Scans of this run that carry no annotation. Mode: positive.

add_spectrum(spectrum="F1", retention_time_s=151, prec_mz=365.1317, mz=[145.050, 160.989, 167.036, 175.032, 185.052, 195.047, 287.074, 327.103, 345.106, 345.714, 360.233, 363.159, 365.128], intensity=[7.3, 6.0, 11.8, 3.9, 5.8, 3.6, 6.0, 10.7, 4.3, 5.2, 6.6, 6.9, 100.0])

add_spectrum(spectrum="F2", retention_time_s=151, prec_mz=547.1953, mz=[133.094, 233.069, 234.077, 235.092, 261.129, 287.135, 303.137, 337.025, 337.100, 337.260, 338.112, 339.111, 366.137, 380.100], intensity=[9.1, 10.7, 10.7, 9.1, 6.4, 9.9, 7.5, 17.1, 100.0, 9.1, 22.9, 8.7, 11.4, 8.5])

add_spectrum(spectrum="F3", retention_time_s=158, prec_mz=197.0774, mz=[81.679, 197.079], intensity=[4.4, 100.0])

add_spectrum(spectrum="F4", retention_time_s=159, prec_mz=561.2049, mz=[111.076, 213.039, 231.058, 247.091, 249.062, 290.078, 325.190, 337.127, 353.065, 387.067, 387.132, 388.139, 405.138, 561.207], intensity=[4.3, 24.2, 21.9, 6.2, 21.7, 4.6, 4.2, 5.9, 4.4, 12.0, 100.0, 11.6, 10.4, 6.8])

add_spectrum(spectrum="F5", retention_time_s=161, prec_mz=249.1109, mz=[129.036, 133.104, 175.095, 187.065, 199.069, 203.065, 205.064, 205.095, 206.077, 221.117, 225.229, 231.104, 234.089, 249.108], intensity=[3.6, 3.6, 3.3, 7.2, 2.6, 3.0, 2.8, 2.8, 2.4, 8.3, 2.3, 4.0, 3.2, 100.0])

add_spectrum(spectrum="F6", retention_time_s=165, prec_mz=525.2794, mz=[181.051, 182.047, 182.110, 189.086, 219.056, 219.083, 219.104, 245.022, 284.150, 337.038, 337.107, 343.122, 366.144, 505.210], intensity=[100.0, 26.3, 31.0, 31.6, 30.4, 45.0, 47.4, 28.1, 31.6, 40.9, 67.8, 28.7, 33.3, 31.0])

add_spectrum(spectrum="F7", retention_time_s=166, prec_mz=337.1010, mz=[139.106, 211.101, 219.118, 261.106, 273.076, 282.244, 337.101], intensity=[2.4, 3.0, 2.2, 2.8, 3.5, 3.7, 100.0])

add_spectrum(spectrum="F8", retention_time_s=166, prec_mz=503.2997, mz=[89.063, 107.055, 113.061, 117.092, 133.084, 177.093, 177.116, 212.074, 221.132, 262.111, 267.153, 283.172, 335.085, 503.297], intensity=[29.3, 18.5, 19.3, 16.2, 100.0, 42.9, 76.7, 21.3, 31.8, 13.9, 13.9, 20.2, 14.8, 69.3])

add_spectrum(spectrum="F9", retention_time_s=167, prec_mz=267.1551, mz=[141.093, 187.073, 187.137, 192.075, 206.086, 209.116, 249.093, 249.114, 249.145, 250.134, 261.103, 265.161], intensity=[18.9, 23.0, 27.7, 25.0, 43.3, 27.0, 45.3, 100.0, 80.4, 41.9, 32.4, 10.1])

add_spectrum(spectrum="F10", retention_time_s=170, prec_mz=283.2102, mz=[100.045, 111.081, 112.047, 112.088, 125.080, 155.044, 165.045, 172.134, 182.930, 185.091, 190.107, 193.085, 213.193, 265.143], intensity=[13.7, 17.0, 15.6, 100.0, 17.3, 17.0, 16.8, 14.0, 18.7, 15.4, 15.4, 19.5, 16.5, 51.3])

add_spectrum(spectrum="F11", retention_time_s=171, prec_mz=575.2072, mz=[233.066, 249.108, 259.068, 261.079, 265.152, 275.089, 295.127, 337.103, 365.051, 365.140, 365.183, 366.157, 417.148, 575.201], intensity=[19.0, 21.9, 19.3, 16.1, 16.1, 24.5, 16.4, 91.2, 15.1, 86.2, 15.1, 16.7, 21.9, 100.0])

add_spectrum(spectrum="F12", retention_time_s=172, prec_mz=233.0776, mz=[233.022, 233.073, 233.121, 233.480], intensity=[18.4, 100.0, 7.4, 3.7])

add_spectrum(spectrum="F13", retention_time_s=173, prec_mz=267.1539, mz=[159.079, 172.047, 187.085, 189.086, 190.070, 191.104, 205.079, 219.102, 231.129, 248.139, 249.104, 249.141, 251.136, 267.150], intensity=[12.6, 12.6, 18.8, 12.9, 18.5, 14.8, 17.2, 18.8, 13.7, 14.8, 46.0, 14.0, 15.1, 100.0])

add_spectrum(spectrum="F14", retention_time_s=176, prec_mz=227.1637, mz=[91.056, 99.079, 109.071, 109.090, 123.082, 127.075, 127.109, 133.105, 149.061, 169.122, 191.148, 209.108, 209.158, 227.161], intensity=[14.6, 22.1, 14.6, 15.3, 17.4, 18.7, 48.4, 20.4, 13.6, 22.9, 38.6, 22.1, 59.0, 100.0])

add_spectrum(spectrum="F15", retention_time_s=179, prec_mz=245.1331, mz=[87.003, 97.061, 97.096, 109.063, 125.090, 141.089, 168.186, 171.097, 189.113, 225.085, 227.127, 228.129, 243.113, 245.136], intensity=[2.8, 2.6, 3.4, 2.3, 6.2, 5.7, 4.8, 8.2, 18.8, 2.5, 23.0, 3.4, 2.4, 100.0])

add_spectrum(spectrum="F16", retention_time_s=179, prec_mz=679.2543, mz=[149.055, 169.095, 199.129, 227.056, 337.038, 337.104, 338.113, 353.994, 363.110, 365.022, 365.134, 366.100, 366.139, 367.139], intensity=[5.5, 6.0, 5.4, 6.6, 6.1, 40.5, 11.1, 5.3, 7.2, 5.9, 100.0, 8.5, 13.0, 9.9])

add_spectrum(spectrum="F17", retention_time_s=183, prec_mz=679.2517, mz=[183.104, 185.095, 193.086, 207.024, 236.144, 249.201, 337.104, 338.104, 355.202, 364.119, 365.138, 366.135, 367.163, 625.221], intensity=[4.1, 4.2, 3.9, 3.9, 4.4, 3.7, 60.7, 6.5, 4.8, 4.1, 100.0, 21.0, 4.8, 3.7])

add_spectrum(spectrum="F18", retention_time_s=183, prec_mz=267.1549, mz=[109.102, 113.099, 123.042, 167.109, 185.111, 191.073, 198.120, 203.049, 206.087, 209.107, 215.111, 231.137, 248.163, 267.158], intensity=[9.8, 13.8, 10.6, 20.6, 11.8, 13.4, 8.8, 8.6, 27.7, 11.6, 10.0, 8.6, 19.4, 100.0])

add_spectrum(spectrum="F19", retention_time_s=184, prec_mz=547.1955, mz=[134.075, 191.139, 226.161, 233.078, 241.198, 262.099, 337.105, 337.162, 338.084, 338.107, 376.097, 382.049, 403.203, 547.199], intensity=[9.6, 8.0, 7.9, 23.5, 6.5, 7.6, 100.0, 8.8, 26.7, 31.7, 8.8, 7.3, 8.8, 9.3])

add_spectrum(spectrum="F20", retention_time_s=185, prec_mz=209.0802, mz=[94.076, 105.036, 119.087, 134.037, 149.042, 149.062, 153.056, 159.041, 163.078, 174.092, 177.050, 178.068, 191.057, 209.077], intensity=[8.2, 6.8, 7.9, 7.6, 10.9, 36.7, 19.3, 7.1, 15.9, 10.7, 14.5, 7.4, 13.6, 100.0])

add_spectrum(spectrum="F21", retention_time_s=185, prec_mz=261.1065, mz=[95.082, 109.091, 166.119, 183.120, 203.135, 207.133, 225.084, 225.112, 225.154, 226.140, 227.123, 235.048, 243.101, 243.151], intensity=[79.8, 60.7, 61.9, 54.8, 42.9, 41.7, 57.1, 67.9, 44.0, 31.0, 100.0, 69.0, 61.9, 48.8])

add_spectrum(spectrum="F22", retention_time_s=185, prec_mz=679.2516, mz=[133.067, 133.089, 177.119, 291.121, 337.104, 338.109, 339.106, 363.163, 365.134, 365.195, 366.140, 369.867, 489.162, 590.154], intensity=[3.9, 5.0, 3.8, 5.0, 54.9, 8.0, 7.0, 3.9, 100.0, 6.9, 16.1, 3.9, 3.9, 4.2])

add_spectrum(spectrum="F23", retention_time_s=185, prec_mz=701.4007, mz=[131.074, 163.073, 167.083, 206.059, 215.106, 245.066, 263.074, 343.065, 373.179, 511.194, 513.113, 515.058, 623.881, 701.392], intensity=[4.3, 4.9, 4.9, 4.0, 4.0, 5.2, 6.9, 4.6, 4.9, 4.3, 4.4, 4.3, 4.4, 100.0])

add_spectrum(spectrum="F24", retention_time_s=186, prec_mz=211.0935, mz=[83.046, 95.044, 95.092, 105.072, 107.050, 149.059, 150.052, 155.107, 168.070, 192.110, 193.157, 194.073, 195.131, 211.092], intensity=[1.8, 2.0, 1.8, 2.1, 2.1, 23.5, 2.2, 1.8, 2.0, 1.9, 1.7, 2.1, 2.5, 100.0])

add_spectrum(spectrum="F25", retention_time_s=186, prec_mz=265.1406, mz=[109.101, 163.101, 164.136, 190.045, 204.071, 205.081, 207.134, 209.096, 209.120, 231.101, 246.152, 249.109, 249.136, 265.137], intensity=[7.9, 5.2, 8.7, 4.5, 6.7, 8.0, 8.5, 4.9, 14.7, 5.6, 4.1, 5.3, 5.3, 100.0])

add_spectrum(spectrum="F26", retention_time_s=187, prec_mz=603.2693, mz=[137.062, 181.045, 227.057, 245.063, 255.083, 256.085, 263.075, 265.110, 337.091, 365.111, 415.059, 415.103, 415.166, 416.146], intensity=[8.2, 12.0, 17.9, 13.7, 8.2, 12.2, 9.3, 8.7, 10.1, 17.6, 9.9, 12.1, 100.0, 9.3])

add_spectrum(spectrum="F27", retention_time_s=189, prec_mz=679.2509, mz=[209.086, 223.036, 243.077, 337.042, 337.099, 338.101, 339.175, 365.136, 366.044, 366.135, 367.146, 367.207, 393.195, 394.188], intensity=[4.0, 3.3, 3.6, 3.9, 57.8, 15.1, 7.1, 100.0, 4.8, 28.6, 4.8, 4.9, 4.4, 4.2])

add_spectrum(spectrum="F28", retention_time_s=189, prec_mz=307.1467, mz=[123.045, 143.061, 153.128, 163.078, 167.060, 185.071, 207.134, 215.108, 217.143, 248.102, 251.036, 265.146, 302.119, 307.149], intensity=[11.0, 18.3, 17.1, 9.0, 14.4, 13.7, 9.0, 11.5, 12.2, 9.8, 15.4, 12.2, 14.1, 100.0])

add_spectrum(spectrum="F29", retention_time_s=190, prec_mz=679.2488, mz=[95.087, 127.081, 181.041, 183.074, 243.101, 324.147, 337.102, 338.098, 338.116, 365.135, 366.140, 367.158, 381.225, 601.223], intensity=[3.2, 3.1, 3.5, 2.8, 4.3, 5.5, 48.5, 8.8, 11.1, 100.0, 13.8, 3.3, 3.0, 3.4])

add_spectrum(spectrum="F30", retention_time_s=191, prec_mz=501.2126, mz=[134.068, 149.059, 159.080, 163.073, 183.099, 218.124, 233.075, 252.977, 283.152, 291.122, 319.155, 337.090, 499.255, 501.217], intensity=[13.9, 14.4, 14.6, 13.9, 14.1, 16.2, 14.1, 15.4, 13.6, 16.9, 15.1, 14.6, 14.9, 100.0])

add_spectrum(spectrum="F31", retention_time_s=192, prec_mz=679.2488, mz=[131.083, 183.109, 193.113, 201.094, 225.041, 229.107, 243.102, 337.094, 339.090, 352.192, 363.187, 365.134, 365.193, 366.133], intensity=[3.6, 3.5, 3.7, 3.9, 3.9, 3.7, 3.6, 26.4, 5.5, 3.6, 3.7, 100.0, 3.4, 23.6])

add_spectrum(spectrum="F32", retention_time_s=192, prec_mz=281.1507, mz=[93.078, 107.051, 111.087, 133.055, 153.089, 157.103, 157.124, 161.099, 184.920, 219.022, 239.197, 251.229, 279.187, 281.147], intensity=[39.6, 71.0, 39.1, 49.1, 31.4, 38.5, 35.5, 32.0, 36.7, 29.6, 28.4, 36.7, 37.3, 100.0])

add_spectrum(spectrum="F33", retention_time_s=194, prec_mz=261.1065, mz=[109.105, 143.060, 159.116, 165.128, 165.156, 183.125, 227.855, 243.069, 243.131, 243.158, 252.941, 261.106], intensity=[12.2, 21.4, 21.0, 20.6, 15.3, 22.9, 5.0, 16.8, 40.5, 18.3, 4.6, 100.0])

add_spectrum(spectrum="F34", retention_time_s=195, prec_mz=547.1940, mz=[181.033, 194.081, 225.046, 231.065, 233.069, 233.114, 234.087, 235.098, 246.899, 260.109, 337.019, 337.103, 338.101, 481.292], intensity=[3.2, 2.5, 2.4, 2.5, 12.9, 3.1, 4.2, 2.6, 3.7, 2.9, 4.7, 100.0, 16.3, 2.9])

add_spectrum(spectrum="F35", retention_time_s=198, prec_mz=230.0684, mz=[105.034, 106.038, 145.015, 149.054, 150.064, 160.989, 178.984, 197.006, 207.044, 212.099, 213.081, 215.020, 225.047, 230.066], intensity=[100.0, 13.1, 13.3, 30.5, 63.8, 30.0, 7.5, 31.3, 15.2, 23.0, 7.3, 47.5, 7.5, 49.5])

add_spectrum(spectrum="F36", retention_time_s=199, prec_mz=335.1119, mz=[105.035, 149.064, 150.062, 151.074, 160.991, 178.999, 207.057, 215.021, 225.065, 230.068, 267.054, 285.064, 286.071, 333.206], intensity=[100.0, 15.9, 12.2, 12.2, 22.8, 14.4, 25.7, 16.8, 23.3, 62.7, 53.9, 46.1, 13.1, 21.1])

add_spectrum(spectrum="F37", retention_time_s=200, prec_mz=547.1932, mz=[129.983, 233.075, 234.093, 253.116, 283.029, 300.047, 335.192, 337.102, 337.160, 337.990, 338.042, 338.108, 339.097, 340.153], intensity=[1.7, 16.0, 3.0, 1.5, 2.7, 2.1, 2.0, 100.0, 1.6, 2.1, 1.7, 11.1, 1.9, 1.8])

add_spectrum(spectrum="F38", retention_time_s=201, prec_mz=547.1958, mz=[181.047, 233.030, 233.077, 234.072, 245.160, 300.113, 305.149, 319.174, 335.179, 337.012, 337.099, 338.108, 339.138, 495.343], intensity=[3.1, 2.9, 21.3, 4.3, 2.7, 2.8, 2.8, 3.9, 4.0, 4.8, 100.0, 27.0, 3.3, 2.8])

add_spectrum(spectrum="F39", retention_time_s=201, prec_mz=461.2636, mz=[91.052, 133.080, 159.102, 166.085, 177.082, 177.114, 203.098, 211.054, 215.013, 233.084, 247.041, 251.163, 252.111, 279.081], intensity=[38.5, 39.5, 33.9, 63.8, 36.2, 75.7, 28.0, 26.6, 36.2, 100.0, 28.4, 54.6, 32.1, 40.8])

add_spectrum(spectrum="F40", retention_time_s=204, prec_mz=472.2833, mz=[89.064, 133.062, 133.089, 134.099, 175.091, 177.112, 202.103, 221.108, 221.139, 229.152, 233.081, 257.107, 261.109, 470.213], intensity=[38.2, 52.1, 96.7, 25.4, 35.5, 36.7, 21.6, 24.6, 66.8, 22.5, 68.7, 21.6, 100.0, 23.1])

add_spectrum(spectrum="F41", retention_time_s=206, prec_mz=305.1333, mz=[95.084, 98.974, 121.071, 145.087, 149.035, 157.085, 247.170, 249.059, 249.164, 258.023, 271.142, 286.108, 289.169, 305.137], intensity=[9.1, 9.7, 10.3, 10.7, 10.7, 12.2, 10.9, 9.7, 7.9, 8.1, 12.6, 10.7, 16.3, 100.0])

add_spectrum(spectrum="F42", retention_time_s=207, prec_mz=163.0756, mz=[105.015, 105.033, 135.040, 154.994, 163.078], intensity=[16.0, 18.1, 16.5, 17.3, 100.0])

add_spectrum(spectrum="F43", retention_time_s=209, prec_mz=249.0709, mz=[107.044, 128.953, 129.050, 153.056, 154.997, 173.883, 213.132, 214.107, 231.132], intensity=[100.0, 87.0, 77.8, 74.1, 83.4, 48.2, 70.4, 70.4, 63.0])

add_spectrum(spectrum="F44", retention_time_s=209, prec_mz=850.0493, mz=[133.108, 191.109, 193.078, 289.165, 293.169, 341.204, 365.197, 431.193, 637.253, 675.958, 807.937, 807.991, 808.878, 850.039], intensity=[26.8, 31.5, 28.1, 26.8, 28.5, 31.5, 27.2, 29.4, 30.2, 28.5, 97.0, 80.9, 35.3, 100.0])

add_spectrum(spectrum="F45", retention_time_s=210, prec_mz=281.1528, mz=[97.075, 107.049, 108.057, 121.082, 133.049, 133.070, 147.090, 161.095, 173.095, 187.062, 187.107, 188.115, 207.107, 281.150], intensity=[19.9, 34.9, 22.3, 17.2, 20.2, 33.1, 23.2, 23.5, 24.7, 17.8, 86.1, 27.7, 17.2, 100.0])

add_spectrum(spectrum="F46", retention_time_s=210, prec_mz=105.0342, mz=[78.041, 105.034], intensity=[14.3, 100.0])

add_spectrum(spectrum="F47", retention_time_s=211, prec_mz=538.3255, mz=[89.063, 117.091, 133.031, 133.085, 159.068, 177.082, 177.111, 200.138, 221.107, 221.131, 277.087, 337.101, 338.091, 366.861], intensity=[57.1, 23.2, 24.9, 100.0, 21.2, 23.2, 62.0, 21.7, 22.6, 26.4, 21.2, 97.1, 27.5, 25.8])

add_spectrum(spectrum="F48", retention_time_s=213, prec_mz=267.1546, mz=[113.030, 125.051, 138.090, 183.072, 189.132, 195.101, 209.115, 215.145, 247.163, 249.124, 249.188, 251.109, 265.117, 267.157], intensity=[9.7, 12.9, 16.3, 17.8, 15.2, 27.0, 11.8, 7.6, 9.2, 11.8, 13.9, 8.9, 12.9, 100.0])

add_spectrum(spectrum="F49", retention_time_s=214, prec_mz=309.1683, mz=[107.083, 127.080, 136.084, 197.130, 211.167, 217.121, 219.066, 241.077, 264.203, 291.156, 292.203, 293.128, 293.218, 307.139], intensity=[67.8, 78.9, 50.0, 50.0, 53.3, 77.8, 47.8, 46.7, 74.4, 95.6, 100.0, 71.1, 45.6, 50.0])

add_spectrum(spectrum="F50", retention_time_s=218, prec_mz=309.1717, mz=[111.082, 159.117, 165.088, 173.132, 207.104, 233.153, 233.189, 245.186, 273.163, 288.118, 291.202, 292.223, 293.205, 307.157], intensity=[56.4, 55.5, 57.3, 50.9, 59.1, 80.0, 58.2, 62.7, 50.9, 55.5, 100.0, 80.9, 49.1, 88.2])

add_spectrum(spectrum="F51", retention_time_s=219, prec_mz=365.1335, mz=[109.068, 117.098, 139.028, 173.135, 191.009, 219.012, 243.096, 243.120, 250.114, 260.181, 293.195, 313.145, 363.180, 365.131], intensity=[3.2, 3.3, 3.6, 3.2, 3.7, 3.5, 6.5, 3.3, 3.3, 4.5, 3.2, 3.4, 10.3, 100.0])

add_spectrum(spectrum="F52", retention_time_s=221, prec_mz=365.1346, mz=[99.023, 117.098, 149.072, 171.138, 175.134, 208.944, 225.056, 243.090, 243.111, 263.110, 275.157, 306.148, 317.045, 365.135], intensity=[3.4, 4.8, 5.3, 4.4, 5.3, 3.4, 3.6, 5.5, 5.5, 3.1, 3.5, 3.9, 5.3, 100.0])

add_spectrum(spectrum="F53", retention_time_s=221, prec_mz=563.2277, mz=[91.055, 205.078, 210.190, 249.110, 250.121, 335.142, 335.209, 337.037, 337.099, 337.203, 338.104, 353.108, 365.143, 561.291], intensity=[7.9, 10.4, 6.6, 34.2, 12.1, 8.4, 6.9, 20.3, 100.0, 8.5, 32.1, 7.2, 8.0, 8.5])

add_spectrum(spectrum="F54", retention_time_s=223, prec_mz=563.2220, mz=[149.059, 168.030, 177.068, 192.057, 249.108, 277.087, 286.084, 325.197, 337.052, 337.101, 338.107, 367.253, 506.286, 509.299], intensity=[8.2, 8.2, 9.1, 9.9, 12.5, 9.8, 7.8, 8.9, 22.8, 100.0, 10.1, 8.1, 8.9, 8.9])

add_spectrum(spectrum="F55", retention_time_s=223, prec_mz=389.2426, mz=[91.053, 105.021, 130.049, 136.000, 189.112, 215.075, 270.141, 307.060, 319.107, 324.090, 351.111, 356.221, 369.130, 370.130], intensity=[43.8, 52.8, 58.3, 54.2, 47.2, 47.9, 44.4, 62.5, 79.9, 50.7, 59.0, 56.2, 100.0, 46.5])

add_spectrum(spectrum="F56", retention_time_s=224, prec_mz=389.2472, mz=[81.019, 149.014, 153.094, 179.055, 211.090, 213.114, 217.065, 232.159, 235.084, 337.164, 369.150, 387.114, 387.260, 389.249], intensity=[15.9, 18.7, 16.1, 14.5, 24.7, 16.8, 29.5, 15.0, 16.6, 14.5, 16.1, 22.8, 19.8, 100.0])

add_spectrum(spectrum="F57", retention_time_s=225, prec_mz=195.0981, mz=[105.907, 133.067, 163.037], intensity=[87.7, 100.0, 81.6])

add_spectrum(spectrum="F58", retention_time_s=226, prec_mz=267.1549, mz=[98.034, 105.023, 141.130, 149.041, 160.059, 189.116, 207.099, 210.122, 220.074, 221.059, 230.150, 249.149, 265.128, 267.155], intensity=[19.4, 24.0, 14.3, 21.1, 24.0, 19.4, 20.7, 30.8, 19.4, 11.8, 8.9, 21.1, 21.5, 100.0])

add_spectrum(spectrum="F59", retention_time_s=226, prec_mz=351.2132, mz=[157.111, 167.062, 197.070, 227.198, 230.109, 241.794, 242.012, 247.083, 247.207, 317.108, 333.207, 349.154, 349.204, 351.211], intensity=[5.1, 4.2, 4.6, 3.9, 3.9, 3.9, 5.0, 4.0, 3.8, 5.5, 3.8, 5.8, 4.2, 100.0])

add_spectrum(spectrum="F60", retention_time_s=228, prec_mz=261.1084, mz=[139.043, 234.151, 243.145], intensity=[67.9, 64.3, 100.0])

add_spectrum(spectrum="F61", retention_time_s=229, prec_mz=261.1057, mz=[111.035, 133.108, 172.068, 175.082, 178.996, 195.047, 201.060, 203.073, 214.772, 219.098, 227.156, 261.108], intensity=[4.6, 15.7, 8.2, 15.9, 4.6, 9.6, 10.2, 8.7, 13.7, 11.2, 9.6, 100.0])

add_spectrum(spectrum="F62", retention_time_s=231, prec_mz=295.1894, mz=[99.045, 105.072, 125.031, 145.088, 147.071, 163.092, 163.112, 174.044, 203.046, 209.114, 236.137, 239.245, 275.200, 295.187], intensity=[14.0, 14.6, 14.4, 16.5, 21.5, 14.2, 22.0, 15.6, 14.0, 76.2, 16.0, 14.0, 21.7, 100.0])

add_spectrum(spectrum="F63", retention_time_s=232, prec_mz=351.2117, mz=[118.075, 149.038, 177.030, 179.071, 185.993, 233.064, 265.166, 290.209, 291.109, 313.068, 316.198, 333.298, 349.173, 349.204], intensity=[58.4, 91.7, 43.5, 44.5, 37.1, 38.0, 40.8, 44.5, 35.2, 48.2, 56.5, 57.4, 80.6, 100.0])

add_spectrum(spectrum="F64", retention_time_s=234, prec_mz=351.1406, mz=[140.068, 141.086, 149.050, 186.105, 219.029, 224.079, 251.156, 263.174, 331.157, 335.200, 349.088, 349.173, 349.199, 351.138], intensity=[15.6, 31.2, 14.5, 15.3, 13.2, 14.2, 14.0, 14.8, 16.4, 13.7, 13.4, 37.9, 28.5, 100.0])

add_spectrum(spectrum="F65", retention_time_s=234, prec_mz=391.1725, mz=[129.094, 149.027, 160.968, 203.128, 204.131, 207.109, 215.094, 218.151, 245.131, 355.214, 373.219, 374.235, 389.202, 391.168], intensity=[11.8, 10.9, 11.6, 25.1, 11.1, 11.4, 9.9, 12.3, 13.0, 11.4, 14.2, 13.5, 19.5, 100.0])

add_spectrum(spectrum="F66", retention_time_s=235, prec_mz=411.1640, mz=[85.064, 143.107, 173.067, 181.117, 219.137, 231.092, 233.126, 247.132, 271.084, 291.075, 351.137, 352.156, 365.076, 366.198], intensity=[43.3, 42.6, 44.0, 51.0, 49.0, 55.2, 43.3, 49.0, 39.8, 41.2, 100.0, 39.8, 44.0, 42.6])

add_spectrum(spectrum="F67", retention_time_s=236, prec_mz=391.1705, mz=[111.074, 125.099, 139.086, 175.102, 213.047, 223.091, 227.127, 231.121, 233.090, 245.117, 299.189, 355.190, 373.221, 389.168], intensity=[31.4, 49.2, 20.9, 20.6, 18.4, 20.0, 23.8, 59.4, 18.4, 38.4, 37.5, 35.2, 100.0, 32.1])

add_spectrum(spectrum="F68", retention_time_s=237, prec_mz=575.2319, mz=[181.044, 233.080, 261.058, 261.111, 263.127, 337.014, 337.102, 337.756, 338.106, 339.106, 363.136, 365.079, 365.139, 366.136], intensity=[1.9, 2.5, 2.4, 22.4, 1.4, 4.6, 100.0, 1.4, 15.2, 3.2, 1.5, 1.8, 12.8, 3.5])

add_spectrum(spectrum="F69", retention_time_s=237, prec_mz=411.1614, mz=[111.070, 123.080, 160.991, 165.083, 240.123, 243.054, 245.019, 269.185, 281.150, 283.092, 373.207, 373.233, 409.213, 411.162], intensity=[55.0, 60.0, 61.0, 62.0, 54.0, 61.0, 55.0, 59.0, 62.0, 74.0, 65.0, 54.0, 51.0, 100.0])

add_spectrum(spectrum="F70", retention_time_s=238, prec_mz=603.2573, mz=[109.096, 157.100, 167.100, 180.077, 261.106, 262.116, 354.224, 365.063, 365.136, 366.141, 367.131, 367.156, 387.185, 469.178], intensity=[3.9, 3.9, 3.3, 3.2, 21.4, 4.8, 3.7, 8.9, 100.0, 17.6, 3.9, 4.9, 3.2, 3.5])

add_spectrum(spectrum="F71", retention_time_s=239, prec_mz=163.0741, mz=[104.995, 105.032, 106.038, 163.073], intensity=[4.5, 33.1, 10.9, 100.0])

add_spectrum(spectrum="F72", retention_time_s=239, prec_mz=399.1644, mz=[99.044, 117.030, 117.099, 149.059, 189.073, 193.083, 226.080, 233.104, 293.091, 293.119, 294.070, 321.171, 337.127, 363.213], intensity=[19.8, 9.8, 10.2, 100.0, 11.2, 31.7, 9.9, 16.6, 29.2, 9.9, 19.7, 12.8, 23.0, 10.3])

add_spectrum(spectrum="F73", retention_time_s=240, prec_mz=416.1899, mz=[99.041, 101.026, 149.059, 189.073, 233.098, 234.091, 293.054, 293.098, 337.103, 337.133, 379.225, 381.271, 399.168, 400.177], intensity=[18.4, 16.8, 100.0, 41.9, 16.5, 20.3, 17.9, 54.9, 16.5, 22.9, 17.6, 21.9, 31.5, 22.9])

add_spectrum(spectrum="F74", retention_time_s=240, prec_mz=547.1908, mz=[85.038, 133.075, 153.028, 163.076, 167.087, 169.078, 181.051, 233.078, 234.080, 337.098, 338.106, 339.100, 509.198, 516.757], intensity=[4.9, 5.8, 4.4, 5.0, 5.0, 5.5, 4.7, 25.1, 7.2, 100.0, 27.0, 5.5, 4.9, 6.7])

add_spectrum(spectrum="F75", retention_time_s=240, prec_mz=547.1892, mz=[193.032, 205.119, 208.134, 227.176, 233.079, 234.081, 237.153, 280.102, 337.104, 338.046, 338.109, 371.223, 437.132, 526.499], intensity=[3.5, 4.8, 3.9, 3.4, 21.2, 3.6, 3.8, 3.3, 100.0, 4.2, 15.4, 4.3, 3.5, 4.2])

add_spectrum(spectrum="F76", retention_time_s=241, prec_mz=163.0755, mz=[105.034, 163.076], intensity=[32.2, 100.0])

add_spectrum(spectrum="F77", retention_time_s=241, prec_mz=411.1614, mz=[163.040, 167.074, 181.108, 195.101, 209.116, 242.071, 271.170, 275.111, 309.035, 311.115, 351.141, 373.168, 409.217, 411.158], intensity=[28.9, 18.6, 18.9, 31.6, 24.1, 19.9, 18.9, 18.6, 18.6, 21.0, 18.9, 22.0, 27.5, 100.0])

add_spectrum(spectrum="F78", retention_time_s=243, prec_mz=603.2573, mz=[131.079, 243.084, 243.106, 259.176, 261.110, 262.107, 364.996, 365.032, 365.135, 366.136, 367.117, 367.184, 367.216, 572.178], intensity=[3.6, 2.8, 2.8, 2.3, 14.8, 3.3, 2.5, 2.1, 100.0, 23.8, 2.7, 4.4, 4.2, 2.1])

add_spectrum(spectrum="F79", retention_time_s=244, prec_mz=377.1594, mz=[105.027, 133.091, 149.058, 179.001, 191.054, 238.071, 258.099, 267.117, 277.081, 295.054, 295.089, 296.090, 313.094, 352.050], intensity=[24.3, 9.2, 18.4, 16.2, 12.4, 10.5, 100.0, 16.5, 14.8, 13.4, 17.6, 13.7, 42.7, 9.9])

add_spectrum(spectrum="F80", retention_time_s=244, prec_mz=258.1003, mz=[105.034, 106.037, 160.997, 163.056, 163.077, 164.075, 179.003, 196.993, 197.015, 214.996, 215.022, 239.128, 240.129, 258.098], intensity=[80.0, 18.4, 21.0, 19.6, 100.0, 50.3, 30.9, 16.6, 29.3, 14.2, 19.3, 21.4, 27.3, 30.5])

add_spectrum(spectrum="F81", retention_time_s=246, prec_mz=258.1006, mz=[105.022, 105.034, 106.038, 160.990, 163.073, 164.077, 178.998, 187.165, 191.052, 197.012, 215.020, 239.138, 240.114, 240.140], intensity=[26.6, 39.1, 17.1, 47.1, 100.0, 79.3, 39.4, 17.4, 18.7, 58.1, 57.8, 29.4, 39.6, 34.3])

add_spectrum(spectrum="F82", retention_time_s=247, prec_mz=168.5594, mz=[93.070, 105.034, 107.090, 109.101, 152.077], intensity=[15.7, 100.0, 23.9, 27.0, 14.0])

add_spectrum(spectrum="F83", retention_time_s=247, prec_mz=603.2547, mz=[189.081, 225.159, 241.067, 261.068, 261.111, 262.106, 263.103, 313.097, 364.194, 365.132, 366.076, 366.143, 367.066, 367.124], intensity=[3.7, 3.3, 3.9, 3.6, 28.2, 9.1, 3.9, 4.6, 4.0, 100.0, 3.5, 15.4, 3.3, 7.4])

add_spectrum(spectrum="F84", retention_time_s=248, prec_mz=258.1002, mz=[105.034, 106.037, 117.092, 160.982, 163.075, 164.078, 178.999, 197.012, 215.020, 216.020, 239.129, 240.124, 241.143, 258.097], intensity=[34.6, 23.3, 23.8, 17.6, 91.4, 100.0, 22.5, 52.3, 63.3, 14.6, 25.8, 29.5, 15.1, 25.5])

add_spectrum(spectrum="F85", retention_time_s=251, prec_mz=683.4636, mz=[269.112, 337.098, 338.111, 353.092, 353.159, 353.226, 354.238, 365.109, 365.140, 366.138, 369.152, 369.180, 387.206, 443.199], intensity=[12.0, 13.3, 18.4, 12.3, 10.8, 100.0, 22.9, 14.2, 16.1, 27.6, 12.1, 9.1, 13.6, 23.1])

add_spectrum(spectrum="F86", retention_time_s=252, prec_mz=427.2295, mz=[109.065, 149.053, 191.117, 199.130, 200.058, 209.107, 215.012, 274.173, 288.147, 302.071, 389.231, 425.211, 425.257, 427.225], intensity=[15.3, 16.8, 16.2, 15.6, 15.9, 15.6, 17.4, 17.7, 18.6, 21.0, 16.2, 31.4, 32.6, 100.0])

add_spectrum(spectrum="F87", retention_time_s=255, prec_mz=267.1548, mz=[97.067, 99.079, 105.032, 153.074, 161.097, 163.073, 191.095, 207.125, 213.130, 223.089, 249.129, 251.168, 258.099, 267.152], intensity=[5.0, 8.0, 6.8, 6.2, 5.0, 4.3, 5.0, 7.0, 5.8, 7.7, 10.7, 6.5, 9.6, 100.0])

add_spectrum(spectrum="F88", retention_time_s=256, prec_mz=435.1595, mz=[159.085, 175.101, 209.119, 235.128, 236.138, 245.148, 275.089, 275.114, 296.150, 377.154, 389.227, 433.190, 433.253, 435.161], intensity=[1.1, 1.2, 1.1, 5.4, 1.0, 1.7, 1.1, 1.0, 1.4, 3.6, 1.0, 1.2, 1.5, 100.0])

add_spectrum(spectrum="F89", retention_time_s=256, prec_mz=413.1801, mz=[89.062, 121.098, 149.010, 149.064, 175.112, 176.106, 187.149, 203.091, 229.077, 235.126, 295.162, 307.070, 307.115, 351.125], intensity=[33.5, 32.6, 32.6, 47.0, 39.4, 30.1, 35.6, 93.2, 29.2, 100.0, 27.5, 29.7, 64.8, 34.3])

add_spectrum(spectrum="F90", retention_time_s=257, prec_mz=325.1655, mz=[97.068, 109.106, 115.024, 141.090, 143.051, 143.069, 149.062, 151.098, 167.098, 171.098, 211.090, 212.106, 309.133, 309.205], intensity=[26.7, 14.1, 15.1, 18.2, 26.2, 35.1, 100.0, 15.3, 18.6, 17.0, 33.5, 17.5, 18.9, 15.3])

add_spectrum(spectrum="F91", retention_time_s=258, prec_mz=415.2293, mz=[97.100, 153.084, 171.086, 174.085, 175.118, 189.112, 215.089, 227.117, 235.079, 235.132, 261.100, 288.164, 379.227, 415.228], intensity=[7.6, 4.9, 5.6, 5.8, 5.4, 14.6, 4.8, 14.6, 4.8, 6.5, 9.3, 4.8, 5.3, 100.0])

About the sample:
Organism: Homo sapiens
Instrument: maXis
Run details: method: reverse phase C18, positive ESI, maXis II; treatment: decomposition of donor body outdoors; extract: 80% methanol; material: skin swab; clinical group: deceased
Dataset: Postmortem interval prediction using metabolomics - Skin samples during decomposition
